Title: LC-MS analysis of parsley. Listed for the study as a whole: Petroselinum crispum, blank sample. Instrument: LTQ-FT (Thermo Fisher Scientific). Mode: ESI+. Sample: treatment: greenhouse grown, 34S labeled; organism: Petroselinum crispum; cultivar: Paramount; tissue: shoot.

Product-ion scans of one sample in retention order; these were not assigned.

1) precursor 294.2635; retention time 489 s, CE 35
276.0692, 3
252.9431, 3
249.1025, 100
172.8484, 2

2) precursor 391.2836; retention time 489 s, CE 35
351.0034, 6
346.2438, 8
319.7908, 3
279.8828, 25
278.8922, 12
261.2660, 9
217.2258, 2
202.1005, 2
167.9700, 13
167.0081, 20
150.0108, 32
149.0723, 100

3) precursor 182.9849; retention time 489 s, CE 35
165.0103, 100
155.0571, 4
147.0517, 47
138.9520, 5
136.9830, 3
129.0231, 10
123.0362, 11
111.0089, 2
105.0103, 11
98.9309, 3
68.9878, 4

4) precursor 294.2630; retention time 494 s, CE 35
276.0212, 4
253.0135, 2
249.0835, 100

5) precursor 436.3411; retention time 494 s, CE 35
419.8092, 5
419.0944, 5
395.9460, 4
392.1287, 100
391.4650, 19
378.0481, 2
280.3117, 2
260.8382, 5
183.0318, 2
149.0345, 4

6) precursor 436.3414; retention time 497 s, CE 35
418.9070, 4
392.0955, 100
390.7448, 13
316.8532, 4
253.9747, 2
148.8317, 3

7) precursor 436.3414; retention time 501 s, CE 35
390.9885, 100
278.9774, 3
149.1307, 3

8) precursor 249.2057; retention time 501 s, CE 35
230.9942, 12
207.9303, 2
203.1396, 4
193.0860, 2
174.8938, 7
172.9784, 100
116.9722, 11
114.9106, 24
100.9849, 4

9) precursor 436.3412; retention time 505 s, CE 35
390.9538, 100
278.8357, 4
148.8947, 3

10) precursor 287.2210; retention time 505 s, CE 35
270.0963, 9
269.3383, 88
260.2274, 5
259.0900, 16
251.2254, 4
246.0560, 14
245.1349, 11
243.1641, 6
242.3070, 5
241.1203, 14
231.0878, 5
229.0764, 6
224.9873, 35
222.9399, 14
217.2625, 5
215.1074, 5
203.0312, 100
202.0930, 10
199.1782, 11
189.8940, 5
186.8555, 10
176.0097, 9
174.9711, 19
161.0161, 7
155.0287, 6
148.9864, 5
124.9847, 6
110.9112, 5

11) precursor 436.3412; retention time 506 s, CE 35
421.2830, 2
419.1997, 8
395.9483, 6
392.0448, 100
391.0968, 19
339.0333, 4
261.0937, 2

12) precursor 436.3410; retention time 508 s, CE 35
394.7658, 2
391.0624, 100
149.0999, 4

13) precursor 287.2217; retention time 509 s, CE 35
270.1175, 12
269.1678, 78
257.2692, 5
255.3171, 5
245.8728, 27
244.3071, 6
242.1842, 4
241.1736, 8
230.9825, 4
225.0596, 14
223.9059, 6
222.8455, 20
207.0664, 3
202.9598, 100
200.8587, 4
199.2044, 5
189.1243, 11
186.9965, 18
181.1802, 5
177.1771, 3
174.9635, 26
171.0676, 8
167.0916, 2
163.0148, 5
160.7957, 4
159.1669, 5
156.9401, 3
124.9244, 13

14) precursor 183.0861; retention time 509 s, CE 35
164.8959, 23
146.9766, 12
141.9516, 100
129.0470, 2

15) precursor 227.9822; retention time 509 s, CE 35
210.0717, 5
209.0535, 4
193.1404, 2
191.1519, 3
186.8330, 100

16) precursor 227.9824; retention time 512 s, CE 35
210.0798, 7
209.0978, 3
186.9475, 100

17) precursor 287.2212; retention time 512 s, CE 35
272.0948, 4
270.1683, 5
269.2642, 64
259.2617, 16
246.1063, 7
244.2548, 5
241.9119, 3
240.9614, 5
224.9082, 18
222.7428, 6
215.0095, 9
213.1288, 7
203.0157, 100
201.9731, 15
188.8843, 9
187.0615, 11
174.8973, 11
171.1148, 4
162.8588, 6
161.0849, 3
158.1622, 6
147.0374, 4
145.1197, 5
131.1279, 3
124.9890, 6
119.1125, 4
109.1291, 3
98.8845, 3

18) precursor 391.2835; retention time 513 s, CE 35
378.3270, 4
374.2552, 5
373.3139, 3
353.8840, 7
351.2193, 5
347.4048, 2
320.2208, 3
302.9562, 6
280.0278, 33
279.0359, 10
258.2665, 2
228.0901, 3
167.9995, 13
166.9188, 16
150.0820, 49
148.9973, 100

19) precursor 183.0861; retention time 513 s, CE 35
164.9351, 23
146.9021, 13
141.8604, 100
129.0041, 2

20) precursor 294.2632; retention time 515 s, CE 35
276.0132, 4
252.9531, 2
249.1937, 100
173.1142, 3

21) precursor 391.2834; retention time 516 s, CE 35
351.0195, 2
336.2544, 2
333.0435, 4
280.0503, 18
279.1841, 18
261.0473, 6
260.0410, 6
167.9594, 5
166.9692, 13
149.9933, 31
148.8828, 100

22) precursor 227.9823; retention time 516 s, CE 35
210.1134, 5
209.0613, 4
200.0731, 3
186.9760, 100

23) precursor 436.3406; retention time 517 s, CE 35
392.0455, 100
390.9463, 11
373.0964, 3
365.0306, 2
279.9949, 2

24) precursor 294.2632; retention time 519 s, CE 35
275.9969, 2
252.9542, 3
249.0906, 100

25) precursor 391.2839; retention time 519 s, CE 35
383.6675, 3
373.7585, 3
351.0145, 2
311.2811, 2
280.0233, 26
279.2591, 21
261.8011, 5
167.0455, 32
150.0110, 61
149.0517, 100

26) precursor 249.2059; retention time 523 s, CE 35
231.0889, 16
221.1080, 3
203.0059, 5
174.9385, 7
172.9960, 100
122.9627, 3
116.9531, 15
115.0725, 27
100.9258, 4

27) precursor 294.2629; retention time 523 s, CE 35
276.1306, 2
249.0209, 100

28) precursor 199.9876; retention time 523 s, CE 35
183.0214, 2
182.1446, 5
181.2283, 3
158.8834, 100

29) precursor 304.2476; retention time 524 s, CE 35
287.0015, 53
286.2697, 100
281.7664, 3
277.0290, 3
263.8078, 12
262.9089, 67
260.1588, 9
259.0266, 20
257.9816, 20
240.9985, 8
230.0252, 3
227.9579, 3
226.2266, 4
223.0907, 6
217.1554, 3
203.0345, 2
198.8835, 10
192.2273, 2
182.9371, 4
179.8636, 3

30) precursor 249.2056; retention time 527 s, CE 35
231.0631, 11
203.0747, 2
193.0737, 2
191.1086, 2
175.0873, 8
172.9567, 100
116.9081, 13
115.0546, 22
100.9793, 6

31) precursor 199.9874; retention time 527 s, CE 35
182.0394, 6
181.0596, 2
158.8664, 100

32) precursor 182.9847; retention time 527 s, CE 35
165.0068, 17
147.0328, 9
141.8181, 100

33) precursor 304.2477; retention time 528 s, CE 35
294.7956, 6
286.8759, 90
286.0852, 71
283.3104, 2
278.8371, 3
274.2367, 4
263.8222, 22
262.9199, 100
262.2882, 19
258.9708, 29
257.9607, 15
244.7233, 15
241.2017, 20
236.1677, 2
227.1490, 5
224.8923, 2
224.1038, 4
223.1377, 3
220.0925, 6
218.8588, 6
199.1864, 14
186.9706, 3
183.1348, 5
152.1607, 3
145.0491, 3
111.1005, 3
110.0989, 3

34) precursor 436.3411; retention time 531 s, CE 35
419.3078, 2
418.1512, 2
390.9414, 100
278.9784, 4
148.9063, 3

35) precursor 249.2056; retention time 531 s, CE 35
230.9809, 18
202.9513, 4
193.0958, 3
174.9577, 7
173.0508, 100
161.1910, 2
117.0401, 15
114.8922, 38
100.9030, 8

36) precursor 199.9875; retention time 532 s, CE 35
182.0773, 4
158.8456, 100
112.0832, 2

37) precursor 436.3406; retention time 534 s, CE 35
390.9178, 100
148.8660, 3

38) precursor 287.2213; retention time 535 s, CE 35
269.3178, 46
259.1323, 14
257.0178, 3
254.8333, 4
246.9956, 4
246.0340, 16
245.0813, 7
243.1222, 4
242.1029, 3
241.0659, 18
230.2267, 6
227.1575, 5
225.0742, 18
222.9440, 20
214.8002, 13
213.1747, 4
209.0356, 4
202.9958, 100
200.8445, 7
196.9091, 4
174.9746, 13
171.9088, 4
169.0193, 2
162.8886, 5
157.1775, 5
137.1479, 3
122.9759, 3
110.9496, 6

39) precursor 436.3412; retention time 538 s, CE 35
391.1454, 100
278.8205, 4
148.9969, 4

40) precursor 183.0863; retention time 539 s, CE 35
165.0126, 23
147.0171, 13
141.8549, 100
128.9962, 2

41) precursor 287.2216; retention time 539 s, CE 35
278.3337, 6
270.1531, 5
269.3105, 78
258.2753, 20
252.1181, 6
245.9081, 13
243.1611, 9
241.0979, 14
237.9492, 4
229.0226, 5
224.9982, 16
224.0598, 4
223.0486, 15
215.1309, 7
210.0502, 4
203.0866, 100
200.9676, 9
198.9659, 8
187.0362, 18
182.9276, 7
174.8058, 10
168.0645, 4
163.0396, 10
160.9986, 6
150.9241, 4
149.1530, 8
147.0236, 6
124.9782, 21

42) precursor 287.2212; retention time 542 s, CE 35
270.0297, 16
269.1539, 77
268.2558, 11
259.1477, 11
251.0864, 5
245.9534, 11
245.1174, 10
242.2684, 3
240.8864, 15
229.2470, 6
225.0287, 15
222.8767, 20
219.0276, 3
214.8656, 10
213.0043, 12
205.1444, 5
203.0461, 100
201.2439, 10
199.0714, 6
196.8404, 3
189.0986, 14
186.9204, 3
176.1331, 5
174.8925, 45
163.0543, 5
160.9683, 2
148.9110, 3
124.9340, 3

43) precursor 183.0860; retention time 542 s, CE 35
164.9737, 23
146.9928, 13
141.8584, 100
128.9806, 2
122.9805, 2

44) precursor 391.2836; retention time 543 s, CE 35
374.0205, 10
363.3694, 3
349.1132, 3
346.9401, 3
346.2305, 4
302.8471, 4
293.7426, 3
280.0537, 22
279.0499, 13
265.1805, 2
261.7441, 4
260.8334, 7
256.1684, 2
246.2066, 2
168.0840, 23
166.9951, 22
150.0155, 54
148.9570, 100

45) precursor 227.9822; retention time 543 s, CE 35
210.1406, 6
193.1829, 2
186.9510, 100

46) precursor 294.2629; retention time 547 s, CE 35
275.9308, 3
253.0342, 3
249.0300, 100

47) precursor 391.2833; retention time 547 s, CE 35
381.3428, 3
374.7446, 10
374.0618, 3
365.0732, 2
361.2104, 2
350.9243, 2
346.8762, 2
333.0833, 10
313.9453, 3
308.7864, 3
287.7809, 2
280.0212, 26
278.9893, 13
259.2025, 5
246.1021, 3
194.0592, 3
168.0327, 20
166.9703, 21
150.0076, 56
148.9657, 100

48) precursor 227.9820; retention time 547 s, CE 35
210.0873, 5
209.1170, 4
186.9998, 100
181.8545, 2

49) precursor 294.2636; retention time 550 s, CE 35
277.0325, 2
276.0011, 3
252.9249, 3
249.0101, 100

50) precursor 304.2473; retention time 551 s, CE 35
289.9291, 3
289.0670, 2
286.9352, 88
286.2779, 51
276.9465, 7
275.1732, 2
273.0970, 3
263.8701, 5
262.8524, 100
260.8932, 11
259.0565, 13
258.0849, 16
257.1678, 6
244.9878, 37
244.0364, 3
240.9486, 4
239.7592, 2
236.1817, 2
219.0547, 5
214.1588, 3
208.1114, 2
204.2424, 3
199.1474, 14
191.1773, 6
173.0302, 6
165.1607, 4

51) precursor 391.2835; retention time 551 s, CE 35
374.0400, 5
369.0608, 5
364.9547, 2
351.3912, 15
345.8597, 11
336.3315, 3
335.3918, 2
332.9040, 3
302.9169, 4
280.0561, 20
279.1389, 23
278.3133, 2
212.8461, 2
167.9726, 7
167.1022, 15
150.0169, 34
149.0880, 100
